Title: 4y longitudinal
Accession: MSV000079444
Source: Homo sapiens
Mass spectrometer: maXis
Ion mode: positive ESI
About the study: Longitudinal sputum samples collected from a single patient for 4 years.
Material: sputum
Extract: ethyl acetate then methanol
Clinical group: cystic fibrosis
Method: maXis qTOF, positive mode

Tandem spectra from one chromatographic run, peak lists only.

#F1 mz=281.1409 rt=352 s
269.921: 999, 154.949: 493
107.090: 487, 201.915: 419
203.919: 413, 217.076: 407
158.936: 389, 129.100: 364
213.926: 364, 230.928: 364
199.940: 351, 134.056: 345
136.934: 345, 200.924: 345
239.942: 345, 251.907: 345
149.027: 339, 218.901: 333
247.082: 333, 172.949: 327
110.971: 321, 133.064: 314
162.915: 314, 250.094: 314
279.216: 308, 116.936: 302
104.108: 296, 105.072: 284

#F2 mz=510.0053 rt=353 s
370.878: 999, 102.061: 623
149.129: 488, 323.051: 473
404.844: 451, 406.849: 451
434.828: 451, 186.123: 428
420.987: 413, 345.987: 406
418.850: 406, 373.046: 398
209.076: 390, 263.068: 390
410.288: 383, 419.938: 383
433.841: 368, 418.016: 360
155.081: 346, 296.869: 346
390.887: 346, 371.771: 338
393.824: 338, 184.076: 330
380.863: 330, 392.847: 330
440.198: 330, 456.812: 330

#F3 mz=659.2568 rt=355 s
479.191: 999, 497.205: 869
498.208: 252, 343.190: 197
305.003: 194, 480.204: 177
459.965: 165, 481.198: 159
587.048: 156, 294.952: 151
401.264: 151, 479.294: 151
508.747: 151, 551.463: 151
445.727: 148, 182.131: 145
129.104: 142, 333.871: 142
354.861: 142, 528.708: 142
381.182: 133, 445.193: 133
542.267: 130, 630.113: 130
177.109: 127, 500.281: 127
175.141: 125, 479.050: 116

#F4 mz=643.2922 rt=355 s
463.222: 999, 643.288: 944
464.236: 679, 283.025: 639
265.006: 419, 402.280: 391
437.200: 328, 175.046: 324
176.991: 320, 306.925: 276
542.016: 257, 207.103: 245
362.304: 245, 498.773: 229
144.028: 225, 332.110: 221
361.271: 221, 491.479: 217
105.071: 213, 358.048: 213
401.276: 213, 476.193: 209
222.134: 205, 497.165: 205
162.075: 197, 466.814: 197
490.972: 197, 387.021: 194

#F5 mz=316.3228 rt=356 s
316.327: 999, 226.917: 571
192.957: 423, 270.273: 423
107.088: 390, 136.930: 384
171.971: 373, 297.947: 362
140.919: 357, 214.914: 357
262.923: 335, 206.891: 329
216.918: 318, 297.167: 318
102.092: 313, 298.906: 313
134.033: 302, 186.927: 302
140.142: 285, 163.988: 280
296.876: 280, 223.090: 274
106.086: 269, 158.933: 269
254.892: 263, 134.926: 258
146.099: 258, 198.956: 252

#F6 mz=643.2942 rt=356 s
233.079: 999, 283.016: 528
119.088: 457, 502.558: 396
576.760: 349, 381.143: 344
416.430: 344, 300.105: 325
439.205: 325, 117.070: 320
361.286: 316, 153.025: 311
606.788: 302, 341.111: 292
643.285: 283, 358.914: 278
447.767: 278, 481.235: 278
625.720: 278, 585.053: 254
350.198: 245, 341.188: 240
527.300: 240, 544.572: 240
625.267: 240, 390.254: 236
497.174: 236, 265.219: 226

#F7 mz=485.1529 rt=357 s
473.207: 999, 184.074: 778
388.926: 598, 261.058: 573
246.960: 565, 410.840: 565
107.085: 557, 119.088: 557
217.011: 540, 374.871: 540
129.104: 524, 268.940: 516
416.857: 516, 302.904: 500
329.865: 500, 332.096: 500
301.817: 491, 409.857: 483
297.888: 467, 170.045: 459
282.284: 459, 131.004: 450
215.041: 450, 307.937: 450
294.904: 442, 474.201: 442
292.946: 434, 229.135: 426

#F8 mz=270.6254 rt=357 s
135.081: 999, 107.087: 850
136.937: 644, 169.054: 598
102.972: 572, 191.064: 443
140.989: 391, 232.977: 381
108.091: 360, 98.977: 350
173.012: 330, 97.989: 314
124.994: 309, 145.042: 309
156.049: 309, 160.049: 299
158.918: 293, 192.961: 288
209.076: 288, 239.046: 288
219.036: 283, 230.254: 283
252.059: 283, 166.932: 273
170.911: 273, 116.000: 268
241.910: 268, 136.087: 263

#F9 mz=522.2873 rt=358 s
184.077: 999, 337.277: 330
185.080: 156, 338.278: 124
166.036: 63, 357.871: 60
125.001: 59, 95.087: 54
173.027: 53, 350.273: 53
407.861: 52, 334.101: 51
468.313: 51, 215.034: 49
267.099: 49, 414.256: 48
371.856: 48, 412.136: 48
440.958: 47, 263.240: 46
400.782: 46, 502.316: 46
270.247: 45, 119.088: 44
171.103: 44, 258.101: 44
413.264: 44, 120.970: 43

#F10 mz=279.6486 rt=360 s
184.074: 999, 154.942: 838
104.107: 798, 166.061: 701
259.964: 653, 258.934: 612
162.944: 588, 180.913: 564
238.062: 540, 206.088: 532
136.933: 524, 211.025: 524
236.951: 524, 244.953: 524
190.962: 516, 261.891: 516
136.093: 508, 254.958: 508
254.990: 508, 278.116: 508
226.887: 500, 240.106: 500
169.061: 491, 176.051: 491
198.962: 491, 182.932: 475
210.968: 467, 125.987: 459

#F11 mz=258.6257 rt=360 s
236.949: 999, 218.938: 731
200.928: 619, 210.972: 515
234.942: 476, 136.932: 471
254.959: 441, 198.917: 411
192.957: 398, 228.982: 363
135.084: 359, 235.940: 350
154.942: 342, 183.188: 329
200.991: 316, 217.929: 307
145.959: 303, 216.941: 294
242.951: 272, 157.042: 268
177.941: 264, 99.045: 255
150.024: 255, 137.126: 251
143.041: 251, 209.053: 251
114.030: 246, 184.930: 246

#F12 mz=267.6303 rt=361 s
169.052: 999, 221.927: 577
154.945: 549, 155.002: 527
231.927: 400, 144.009: 377
228.933: 377, 230.940: 361
111.024: 355, 134.942: 350
147.041: 350, 196.944: 350
260.103: 350, 110.072: 344
177.864: 344, 167.800: 322
191.028: 322, 105.070: 316
136.934: 311, 141.943: 311
110.973: 300, 127.010: 300
196.963: 294, 206.920: 294
136.082: 289, 178.061: 283
194.996: 278, 214.914: 278

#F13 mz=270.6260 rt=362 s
136.932: 999, 135.078: 977
192.962: 443, 107.089: 421
152.054: 415, 118.923: 410
143.038: 404, 190.968: 399
224.943: 393, 160.043: 387
230.106: 382, 117.998: 376
139.035: 376, 167.004: 376
179.970: 370, 229.919: 370
236.087: 370, 256.260: 370
186.949: 365, 124.990: 359
98.976: 331, 137.992: 320
244.023: 320, 214.961: 314
230.049: 314, 250.085: 314
255.095: 314, 119.020: 309

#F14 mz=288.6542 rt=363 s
184.077: 999, 125.001: 878
240.101: 878, 251.933: 859
240.947: 719, 231.909: 691
159.004: 663, 193.053: 654
271.180: 644, 248.994: 625
274.237: 616, 119.090: 607
238.911: 607, 110.975: 598
220.908: 598, 158.039: 588
195.947: 588, 160.135: 579
158.958: 560, 214.932: 560
131.003: 551, 222.932: 551
178.888: 541, 135.084: 532
240.025: 532, 100.946: 523
118.925: 523, 192.964: 523

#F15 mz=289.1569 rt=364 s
136.932: 999, 184.075: 732
162.948: 624, 112.990: 591
118.922: 442, 154.944: 378
192.961: 375, 104.107: 321
124.997: 321, 212.990: 280
280.888: 277, 172.953: 260
134.028: 257, 180.957: 257
135.924: 240, 107.084: 233
150.039: 226, 233.159: 223
212.938: 219, 180.898: 216
127.011: 209, 214.941: 209
198.970: 206, 198.920: 203
140.925: 196, 183.901: 196
242.914: 192, 262.923: 192

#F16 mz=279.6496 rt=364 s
184.075: 999, 112.991: 401
162.946: 400, 254.994: 301
167.043: 286, 210.970: 269
228.986: 220, 154.943: 194
136.932: 191, 192.960: 186
207.999: 171, 240.104: 166
104.108: 161, 180.961: 157
181.027: 143, 224.108: 143
226.018: 128, 149.036: 126
270.957: 123, 95.086: 120
269.923: 108, 150.037: 106
221.100: 105, 184.940: 103
188.023: 103, 259.972: 103
227.103: 100, 236.970: 100

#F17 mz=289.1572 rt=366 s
202.903: 999, 192.956: 769
118.923: 716, 174.951: 716
197.925: 699, 228.927: 681
228.981: 610, 166.059: 601
246.913: 601, 248.937: 601
134.070: 583, 239.936: 575
254.955: 575, 154.942: 566
184.078: 566, 223.950: 566
160.927: 548, 240.041: 548
193.949: 539, 136.937: 530
256.948: 530, 104.108: 521
198.965: 521, 105.070: 513
134.944: 495, 192.903: 495
144.942: 486, 162.943: 486

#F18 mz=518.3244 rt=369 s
146.983: 999, 313.277: 937
459.247: 509, 184.074: 429
314.278: 244, 239.241: 201
104.106: 172, 147.986: 147
518.331: 118, 460.241: 116
97.104: 115, 221.038: 108
378.676: 106, 435.978: 105
148.986: 102, 95.087: 100
488.994: 98, 98.107: 97
401.866: 97, 476.540: 97
299.963: 95, 419.794: 95
421.334: 95, 124.999: 93
387.843: 93, 257.255: 92
332.281: 90, 315.277: 88

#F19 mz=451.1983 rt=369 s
313.274: 999, 327.891: 579
424.181: 515, 282.284: 450
313.849: 430, 405.163: 415
340.912: 380, 319.971: 345
351.131: 325, 321.233: 320
406.479: 310, 342.247: 305
240.106: 300, 314.350: 300
325.201: 300, 387.021: 300
122.029: 295, 248.909: 295
150.139: 290, 405.203: 290
318.045: 285, 423.164: 285
210.968: 280, 350.882: 275
136.931: 270, 239.243: 270
267.890: 270, 405.225: 270

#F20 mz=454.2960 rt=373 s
313.277: 999, 314.285: 655
352.875: 641, 313.215: 523
155.014: 489, 338.895: 441
355.867: 441, 259.045: 434
370.885: 420, 391.182: 420
365.235: 413, 419.184: 413
325.187: 407, 388.894: 407
368.891: 400, 298.119: 386
338.875: 386, 363.954: 386
292.911: 379, 314.848: 379
405.838: 379, 340.831: 372
239.243: 365, 338.880: 365
392.840: 358, 125.001: 351
295.208: 338, 324.222: 338

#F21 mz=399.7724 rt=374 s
296.296: 999, 339.213: 528
297.306: 422, 357.232: 373
359.899: 373, 260.126: 355
325.869: 351, 296.867: 338
332.908: 338, 294.938: 324
314.880: 315, 330.880: 311
357.159: 298, 356.847: 293
123.040: 289, 197.989: 289
302.869: 284, 334.399: 280
222.030: 275, 256.043: 271
289.356: 266, 308.870: 266
311.126: 266, 331.197: 266
340.875: 266, 138.060: 258
358.375: 253, 264.966: 249

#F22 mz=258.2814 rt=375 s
200.931: 999, 236.949: 618
234.939: 567, 254.959: 511
216.934: 465, 136.931: 451
252.959: 414, 205.945: 288
208.917: 288, 230.931: 283
163.973: 279, 182.917: 270
132.077: 260, 186.125: 256
217.927: 256, 191.962: 251
102.931: 246, 203.059: 242
214.926: 242, 232.919: 242
124.986: 237, 154.943: 237
112.989: 232, 140.921: 232
219.938: 223, 118.920: 218
157.017: 218, 197.984: 214

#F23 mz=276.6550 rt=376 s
184.071: 999, 104.109: 470
255.000: 426, 112.994: 407
136.932: 387, 180.954: 387
230.933: 344, 233.904: 316
259.965: 312, 152.960: 276
233.162: 272, 248.937: 269
149.036: 265, 125.004: 257
194.944: 257, 158.046: 249
167.046: 241, 224.991: 241
226.025: 237, 131.001: 233
163.016: 229, 180.991: 229
206.062: 229, 162.946: 221
124.078: 213, 133.097: 213
232.862: 213, 130.024: 209

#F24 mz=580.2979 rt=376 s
104.107: 999, 534.288: 650
449.202: 492, 478.262: 454
491.192: 318, 475.215: 276
365.140: 251, 535.285: 251
444.210: 238, 416.053: 224
496.752: 224, 265.251: 220
479.270: 220, 486.796: 220
458.724: 217, 344.135: 213
483.237: 213, 457.212: 210
415.180: 206, 492.221: 203
105.111: 199, 284.979: 199
368.211: 196, 409.800: 196
445.219: 192, 459.263: 192
420.204: 189, 580.295: 189

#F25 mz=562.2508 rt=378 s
475.221: 999, 476.225: 302
493.234: 279, 457.211: 205
382.804: 198, 408.838: 166
342.903: 155, 257.127: 150
442.853: 148, 384.039: 143
479.695: 141, 486.045: 136
228.977: 131, 245.196: 129
414.670: 129, 450.855: 127
474.735: 127, 458.199: 125
370.889: 122, 419.213: 122
203.008: 120, 465.853: 120
269.093: 118, 350.652: 115
457.067: 115, 395.698: 113
149.131: 111, 184.076: 111

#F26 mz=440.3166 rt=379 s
266.286: 999, 267.288: 190
284.298: 108, 155.009: 83
98.985: 74, 364.263: 54
321.890: 53, 281.118: 48
314.897: 44, 316.857: 44
156.014: 41, 216.985: 41
394.828: 40, 214.921: 36
352.070: 36, 125.133: 35
149.134: 35, 99.099: 34
269.299: 34, 284.344: 34
142.074: 34, 171.142: 34
225.104: 34, 297.875: 34
299.154: 34, 321.215: 34
368.907: 34, 180.045: 33

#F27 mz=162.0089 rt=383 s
156.960: 999, 124.975: 758
135.103: 749, 142.983: 568
88.952: 482, 106.062: 474
116.973: 413, 146.085: 413
119.075: 388, 131.976: 379
148.115: 379, 101.946: 336
135.127: 336, 140.961: 310

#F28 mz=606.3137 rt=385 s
104.107: 999, 504.281: 596
560.307: 497, 501.227: 409
606.313: 320, 475.207: 234
184.076: 176, 502.233: 166
550.309: 158, 561.308: 149
505.296: 148, 447.203: 140
162.951: 139, 445.200: 131
486.287: 126, 457.191: 122
457.730: 121, 459.220: 119
463.216: 119, 511.791: 119
268.030: 113, 240.096: 112
508.725: 112, 345.998: 110
465.870: 110, 502.183: 110
544.340: 106, 357.237: 104

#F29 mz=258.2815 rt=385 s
200.929: 999, 136.930: 447
252.956: 425, 218.935: 389
236.945: 370, 234.961: 356
212.919: 334, 163.966: 272
124.977: 218, 235.935: 218
237.949: 218, 241.935: 214
233.917: 207, 152.961: 203
233.941: 203, 211.960: 200
240.930: 200, 118.924: 193
232.934: 193, 234.937: 193
198.973: 185, 213.072: 185
226.995: 185, 254.966: 185
180.903: 182, 143.980: 178
214.964: 174, 104.112: 171

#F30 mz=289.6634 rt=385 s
184.076: 999, 224.111: 791
214.937: 782, 236.987: 724
162.950: 699, 149.036: 624
112.991: 608, 234.925: 608
141.025: 599, 206.952: 591
258.014: 575, 224.907: 549
238.926: 549, 186.922: 541
210.959: 541, 232.944: 541
243.920: 524, 192.954: 516
244.950: 516, 198.090: 491
253.137: 491, 282.023: 491
93.073: 483, 153.020: 483
167.040: 483, 196.943: 483
251.121: 483, 229.159: 475

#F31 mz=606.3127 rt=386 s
104.108: 999, 504.287: 788
560.308: 629, 475.215: 376
606.314: 357, 497.826: 224
454.331: 221, 288.041: 208
236.986: 195, 282.050: 182
570.316: 178, 216.932: 172
472.322: 172, 509.760: 169
177.088: 165, 184.081: 165
526.108: 165, 431.249: 156
457.322: 156, 515.128: 152
268.020: 149, 463.217: 149
544.323: 149, 362.111: 146
444.249: 146, 476.119: 146
180.967: 143, 209.035: 143

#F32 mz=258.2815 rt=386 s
236.949: 999, 212.922: 492
234.944: 481, 218.942: 470
200.928: 357, 134.942: 317
106.962: 270, 161.905: 244
234.029: 237, 231.942: 230
198.915: 222, 199.917: 222
200.949: 222, 172.946: 219
98.942: 211, 158.926: 200
124.990: 197, 135.924: 193
104.104: 190, 130.072: 190
216.932: 190, 118.920: 186
184.069: 182, 194.921: 182
227.103: 179, 182.978: 175
158.972: 171, 193.083: 171

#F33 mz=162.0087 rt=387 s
142.984: 999, 133.978: 793
124.975: 582, 106.965: 528
88.955: 392, 120.083: 326
97.959: 272, 141.025: 272
105.068: 252, 136.945: 248
131.061: 235, 134.096: 235
101.952: 231, 146.085: 227
147.089: 227, 135.111: 223
116.932: 202, 122.016: 202
110.980: 194, 131.979: 173
103.095: 128, 125.936: 87
134.946: 62, 107.069: 37

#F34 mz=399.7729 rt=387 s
283.268: 999, 339.221: 691
306.168: 319, 357.231: 297
331.218: 293, 295.195: 282
381.279: 275, 397.289: 271
336.853: 246, 322.240: 239
119.085: 232, 199.076: 228
282.943: 228, 299.915: 228
323.967: 224, 329.876: 224
258.044: 221, 350.898: 221
372.282: 221, 308.870: 217
351.126: 217, 352.145: 217
252.887: 214, 327.307: 214
356.137: 214, 321.907: 210
358.756: 210, 322.216: 203

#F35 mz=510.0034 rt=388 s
184.076: 999, 339.292: 454
396.348: 397, 508.332: 382
327.295: 330, 218.901: 320
442.828: 306, 416.057: 296
451.502: 296, 399.846: 291
502.839: 282, 104.108: 277
485.251: 277, 426.033: 268
461.280: 268, 357.682: 263
250.192: 244, 428.897: 244
320.980: 239, 297.950: 234
364.858: 234, 371.879: 234
504.241: 234, 371.165: 225
425.819: 225, 453.051: 225
237.151: 220, 508.213: 220

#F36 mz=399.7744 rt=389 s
339.219: 999, 321.214: 497
357.237: 442, 356.408: 321
330.893: 317, 300.929: 304
368.880: 304, 397.286: 304
313.206: 300, 351.898: 291
339.891: 279, 294.843: 274
151.143: 270, 283.265: 266
247.094: 244, 357.859: 244
299.212: 236, 338.869: 236
280.931: 232, 354.363: 232
293.907: 227, 342.004: 227
319.381: 223, 338.905: 223
315.212: 219, 359.182: 219
372.670: 219, 247.238: 210

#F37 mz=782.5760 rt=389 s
184.075: 999, 146.981: 920
782.583: 811, 104.110: 392
723.508: 366, 638.373: 324
235.136: 319, 575.814: 319
318.205: 309, 444.257: 298
640.774: 293, 698.777: 277
298.046: 272, 632.729: 272
155.088: 267, 503.259: 256
714.042: 256, 706.251: 251
389.299: 241, 576.239: 235
611.720: 235, 702.702: 235
601.495: 230, 529.807: 225
548.201: 225, 599.527: 225
664.763: 214, 678.099: 214

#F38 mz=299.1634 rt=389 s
172.957: 999, 241.072: 861
290.902: 808, 174.042: 765
104.108: 755, 218.936: 733
285.180: 733, 216.928: 723
296.931: 701, 173.127: 691
194.913: 670, 221.920: 670
211.940: 638, 231.963: 638
101.948: 627, 184.076: 606
248.947: 606, 224.874: 595
212.922: 584, 188.924: 574
212.961: 574, 112.990: 563
231.076: 563, 122.018: 553
264.270: 553, 118.923: 542
176.937: 542, 214.918: 542

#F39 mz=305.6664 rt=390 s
184.074: 999, 185.083: 482
249.940: 476, 149.036: 389
261.096: 389, 205.894: 343
242.914: 343, 158.039: 337
104.110: 331, 162.945: 331
218.039: 331, 263.104: 325
216.976: 320, 112.985: 314
149.012: 314, 240.031: 314
197.114: 308, 265.102: 308
301.140: 308, 124.999: 290
236.989: 290, 198.940: 285
185.127: 267, 220.908: 267
262.937: 267, 256.923: 256
268.992: 256, 213.234: 250

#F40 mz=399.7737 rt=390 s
341.273: 999, 339.223: 961
295.197: 762, 321.212: 762
331.212: 756, 313.213: 668
144.105: 649, 341.177: 587
302.744: 468, 330.943: 462
348.078: 462, 316.138: 443
299.244: 412, 272.838: 393
354.419: 393, 278.093: 387
200.957: 381, 300.922: 381
315.209: 381, 316.053: 375
348.134: 375, 330.900: 356
308.870: 350, 346.020: 350
397.298: 350, 232.931: 343
361.225: 343, 300.853: 337

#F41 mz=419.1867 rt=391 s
321.209: 999, 339.221: 507
419.189: 436, 353.835: 421
166.067: 346, 180.957: 336
227.202: 336, 318.872: 322
367.150: 312, 372.374: 312
361.146: 308, 125.005: 303
202.144: 298, 281.081: 294
366.876: 289, 417.284: 289
149.131: 279, 212.015: 279
330.382: 279, 399.182: 279
104.108: 265, 234.898: 265
340.229: 256, 136.933: 251
264.931: 251, 333.214: 251
358.975: 251, 128.980: 246

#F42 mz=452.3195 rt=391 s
280.301: 999, 405.160: 435
371.388: 294, 302.204: 278
281.300: 267, 447.826: 252
166.067: 244, 319.822: 244
298.851: 240, 202.951: 236
310.917: 225, 244.931: 221
298.315: 214, 430.948: 214
314.844: 206, 350.887: 206
360.265: 206, 98.980: 202
295.184: 202, 385.189: 202
419.186: 202, 294.313: 198
244.875: 195, 310.362: 195
319.196: 195, 348.223: 195
355.161: 195, 353.880: 191

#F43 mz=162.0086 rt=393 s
134.096: 999, 149.118: 930
122.025: 732, 97.959: 663
96.048: 629, 115.970: 586
142.984: 586, 120.091: 508
124.973: 482, 134.945: 465
107.067: 422, 120.076: 422
135.106: 388, 122.945: 370
145.076: 327, 98.000: 146
79.999: 52

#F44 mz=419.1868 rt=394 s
419.186: 999, 339.220: 365
313.207: 323, 321.216: 311
163.012: 252, 266.156: 234
275.847: 219, 198.971: 216
333.348: 216, 209.079: 196
263.320: 193, 110.072: 190
109.102: 184, 112.970: 184
240.106: 184, 270.908: 184
357.230: 184, 360.201: 184
330.878: 181, 261.811: 175
274.899: 175, 212.128: 169
241.959: 169, 337.207: 166
341.206: 166, 162.945: 163
222.089: 163, 328.933: 163

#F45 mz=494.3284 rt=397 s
353.308: 999, 419.181: 414
354.311: 374, 304.947: 279
435.229: 263, 181.171: 255
453.826: 247, 261.257: 243
104.104: 235, 322.312: 235
423.126: 235, 366.156: 223
337.328: 219, 401.169: 219
428.328: 219, 177.175: 215
238.161: 215, 337.105: 215
469.196: 211, 259.109: 207
458.809: 207, 184.074: 203
366.194: 203, 403.835: 203
294.894: 195, 332.854: 195
381.139: 195, 396.074: 195

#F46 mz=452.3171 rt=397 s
280.303: 999, 354.868: 500
281.312: 457, 310.909: 388
385.304: 383, 301.140: 335
162.940: 319, 310.856: 319
339.238: 319, 350.874: 319
369.189: 319, 164.034: 303
305.904: 303, 311.025: 303
260.052: 298, 354.940: 292
413.264: 292, 449.373: 292
316.857: 287, 352.868: 287
370.885: 287, 288.947: 276
294.173: 276, 358.153: 276
359.246: 276, 277.102: 271
298.312: 266, 350.175: 266

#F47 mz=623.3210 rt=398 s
283.026: 999, 623.322: 752
265.012: 629, 341.303: 623
284.021: 529, 560.859: 382
298.098: 376, 104.108: 347
344.368: 347, 444.260: 347
359.884: 335, 545.753: 335
461.259: 329, 195.003: 323
318.855: 323, 534.794: 323
485.208: 317, 517.665: 317
381.306: 311, 463.276: 311
598.790: 311, 184.078: 306
192.953: 306, 309.150: 306
331.965: 306, 342.317: 306
288.267: 294, 312.026: 294

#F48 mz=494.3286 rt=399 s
322.311: 999, 354.316: 999
397.041: 687, 385.183: 598
444.971: 580, 451.168: 580
135.113: 562, 220.937: 562
363.962: 526, 173.030: 518
125.001: 508, 356.885: 508
455.804: 508, 240.107: 500
383.166: 500, 104.108: 490
191.182: 490, 395.453: 490
470.948: 490, 440.791: 482
155.009: 473, 221.026: 473
190.965: 464, 292.908: 464
336.845: 455, 328.933: 446
109.103: 437, 206.969: 437

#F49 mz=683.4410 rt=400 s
683.441: 999, 639.275: 121
640.297: 94, 550.776: 83
338.059: 79, 401.013: 79
603.171: 79, 166.088: 76
340.148: 73, 556.287: 72
158.969: 68, 498.822: 68
556.635: 68, 580.796: 68
453.394: 65, 620.732: 65
439.839: 62, 124.999: 60
600.471: 58, 679.437: 58
598.765: 57, 573.257: 56
454.866: 54, 486.805: 54
559.752: 54, 567.103: 53
540.798: 52, 542.776: 50

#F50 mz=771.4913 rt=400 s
184.077: 999, 771.494: 236
185.078: 177, 604.760: 86
714.713: 80, 584.740: 79
125.001: 75, 146.978: 74
563.558: 72, 619.215: 72
631.743: 72, 712.538: 72
463.793: 71, 769.571: 69
769.590: 67, 627.214: 66
104.108: 65, 736.564: 65
407.246: 64, 641.263: 64
613.908: 63, 107.969: 60
614.732: 60, 292.244: 59
401.232: 59, 655.737: 59
747.482: 58, 765.700: 58

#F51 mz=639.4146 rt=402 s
639.415: 999, 184.073: 84
490.729: 74, 489.452: 73
311.249: 69, 205.086: 67
460.909: 64, 477.231: 64
286.072: 63, 301.154: 62
409.051: 61, 515.318: 61
312.919: 59, 595.376: 59
120.971: 58, 132.104: 58
441.046: 57, 457.322: 57
414.285: 56, 341.405: 55
482.288: 55, 626.258: 54
370.085: 53, 592.253: 53
242.291: 52, 528.878: 52
122.068: 50, 577.515: 50
